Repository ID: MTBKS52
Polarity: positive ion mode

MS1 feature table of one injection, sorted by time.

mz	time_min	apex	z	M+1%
142.967	18.58	5.7e1	-	-
139.965	18.58	4.1e1	-	-
117.936	18.58	2.3e1	-	-
110.016	18.59	7.1e0	-	-
186.960	18.60	6.5e1	-	-
139.971	18.62	4.7e1	-	-
153.953	18.63	9.4e0	-	-
143.978	18.64	2.6e1	-	-
111.026	18.64	2.5e1	-	-
143.964	18.65	5.7e1	-	-
154.995	18.65	2.4e1	-	-
111.969	18.66	1.1e1	-	-
139.019	18.69	1.5e1	-	-
163.942	18.70	1.8e1	-	-
101.051	18.70	6.8e0	-	-
100.936	18.70	6.2e0	-	-
113.967	18.71	5.5e1	-	-
143.960	18.71	3.8e1	-	-
291.846	18.71	3.0e0	-	-
147.951	18.73	3.0e0	-	-
159.964	18.74	1.9e1	-	-
105.956	18.75	4.1e0	-	-
130.969	18.76	6.9e1	-	-
131.935	18.76	5.1e0	-	-
124.947	18.76	2.6e0	-	-
201.027	18.76	9.5e0	-	-
141.901	18.76	5.0e0	-	-
153.949	18.77	9.1e0	-	-
103.969	18.77	3.0e0	-	-
107.955	18.78	1.9e1	-	-
155.010	18.79	9.3e0	-	-
396.257	18.79	3.0e0	-	-
143.769	18.79	2.0e0	-	-
146.942	18.80	2.8e1	-	-
100.916	18.80	3.0e0	-	-
392.309	18.80	2.0e0	-	-
142.966	18.81	4.1e1	-	-
139.963	18.81	2.8e1	-	-
128.951	18.81	2.5e1	-	-
149.955	18.81	1.0e1	-	-
